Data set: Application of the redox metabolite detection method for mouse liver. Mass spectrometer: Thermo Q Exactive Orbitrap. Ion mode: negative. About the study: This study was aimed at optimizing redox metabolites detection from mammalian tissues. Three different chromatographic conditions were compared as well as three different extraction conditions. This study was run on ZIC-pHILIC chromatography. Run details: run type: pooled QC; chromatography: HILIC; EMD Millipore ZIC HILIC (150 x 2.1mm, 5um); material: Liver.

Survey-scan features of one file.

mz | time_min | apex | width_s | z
241.227 | 0.84 | 2.9e5 | 11 | -
199.172 | 0.84 | 2.5e5 | 6 | -
255.259 | 0.84 | 2.5e5 | 3 | -
121.031 | 0.84 | 2.3e5 | 6 | -
227.203 | 0.84 | 2.3e5 | 3 | -
182.966 | 0.84 | 1.9e5 | 6 | -
194.908 | 0.84 | 1.7e5 | 6 | -
112.987 | 0.84 | 1.6e5 | 6 | -
283.264 | 0.84 | 1.6e5 | 5 | -
116.928 | 0.84 | 1.6e5 | 5 | -
325.184 | 0.84 | 1.5e5 | 5 | -
311.168 | 0.84 | 1.4e5 | 3 | -
293.189 | 0.84 | 1.4e5 | 14 | 1
253.218 | 0.84 | 1.4e5 | 5 | -
100.988 | 0.84 | 1.3e5 | 6 | -
89.026 | 0.84 | 1.3e5 | 6 | -
281.278 | 0.84 | 1.3e5 | 3 | -
91.022 | 0.84 | 1.2e5 | 6 | -
241.218 | 0.84 | 1.1e5 | 3 | -
76.972 | 0.84 | 1.0e5 | 6 | -
91.030 | 0.84 | 8.9e4 | 8 | -
281.240 | 0.84 | 7.0e4 | 4 | -
225.194 | 0.84 | 4.8e4 | 9 | -
227.197 | 0.84 | 4.7e4 | 3 | -
325.221 | 0.84 | 4.7e4 | 9 | -
227.081 | 0.84 | 4.6e4 | 6 | -
116.944 | 0.84 | 4.4e4 | 6 | -
325.196 | 0.86 | 4.4e5 | 5 | -
182.971 | 0.86 | 4.3e5 | 6 | -
194.913 | 0.86 | 4.2e5 | 6 | -
165.025 | 0.86 | 3.9e5 | 5 | -
311.181 | 0.86 | 3.8e5 | 6 | 1
339.214 | 0.86 | 2.8e5 | 12 | -
115.079 | 0.86 | 2.8e5 | 5 | -
91.029 | 0.86 | 1.8e5 | 6 | -
255.221 | 0.86 | 1.3e5 | 3 | -
151.046 | 0.86 | 1.2e5 | 5 | -
184.968 | 0.86 | 1.2e5 | 6 | -
185.119 | 0.86 | 1.1e5 | 6 | -
94.994 | 0.86 | 1.1e5 | 5 | -
171.109 | 0.86 | 9.9e4 | 6 | -
185.161 | 0.86 | 9.7e4 | 6 | -
235.179 | 0.86 | 9.6e4 | 5 | -
116.926 | 0.86 | 9.4e4 | 5 | -
228.213 | 0.86 | 8.9e4 | 5 | -
172.964 | 0.86 | 8.8e4 | 5 | -
143.104 | 0.86 | 8.7e4 | 5 | -
254.231 | 0.86 | 8.1e4 | 12 | -
281.235 | 0.86 | 7.9e4 | 3 | -
267.244 | 0.86 | 7.7e4 | 14 | -
331.012 | 0.86 | 7.6e4 | 5 | -
94.992 | 0.86 | 6.9e4 | 8 | -
297.059 | 0.86 | 6.3e4 | 14 | -
140.983 | 0.86 | 6.1e4 | 5 | -
239.069 | 0.86 | 5.1e4 | 5 | -
280.248 | 0.86 | 4.9e4 | 14 | -
94.996 | 0.86 | 4.9e4 | 12 | -
227.193 | 0.86 | 4.7e4 | 3 | -
339.234 | 0.86 | 4.1e4 | 6 | -
298.926 | 0.86 | 4.0e4 | 14 | -
334.908 | 0.86 | 3.7e4 | 12 | -
281.255 | 0.88 | 4.8e5 | 5 | -
241.223 | 0.88 | 1.1e5 | 5 | -
96.982 | 0.89 | 7.0e4 | 6 | -
227.079 | 0.89 | 6.2e4 | 5 | -
169.093 | 0.89 | 5.9e4 | 8 | -
320.908 | 0.89 | 5.0e4 | 12 | -
185.089 | 0.89 | 5.0e4 | 6 | -
111.013 | 0.89 | 4.7e4 | 6 | -
239.210 | 0.89 | 4.7e4 | 12 | -
169.130 | 0.89 | 4.6e4 | 12 | -
194.090 | 0.89 | 4.4e4 | 6 | -
183.110 | 0.89 | 4.1e4 | 6 | -
137.946 | 0.89 | 4.1e4 | 11 | -
84.993 | 0.89 | 3.8e4 | 27 | -
255.256 | 0.91 | 4.8e4 | 5 | -
115.083 | 0.91 | 3.9e5 | 24 | -
112.991 | 0.91 | 3.2e5 | 6 | -
100.990 | 0.91 | 2.2e5 | 12 | -
76.973 | 0.91 | 1.9e5 | 6 | -
144.117 | 0.91 | 7.6e4 | 6 | -
129.024 | 0.91 | 6.6e4 | 12 | -
143.921 | 0.91 | 5.1e4 | 12 | -
170.035 | 0.91 | 4.7e4 | 15 | -
74.993 | 0.91 | 4.3e4 | 14 | -
187.105 | 0.91 | 3.6e4 | 6 | -
220.187 | 0.94 | 3.3e5 | 4 | -
89.028 | 0.94 | 2.4e5 | 6 | -
228.940 | 0.94 | 1.3e5 | 15 | -
157.093 | 0.94 | 9.2e4 | 14 | -
250.155 | 0.94 | 6.6e4 | 4 | -
223.036 | 0.94 | 4.9e4 | 6 | -
146.031 | 0.94 | 4.6e4 | 15 | -
149.103 | 0.94 | 4.0e4 | 12 | -
253.223 | 0.96 | 3.9e5 | 4 | -
283.270 | 0.96 | 3.9e5 | 5 | -
241.223 | 0.96 | 3.1e5 | 3 | -
265.154 | 0.96 | 2.0e5 | 5 | -
100.989 | 0.96 | 2.0e5 | 5 | -
99.012 | 0.96 | 6.0e4 | 29 | -
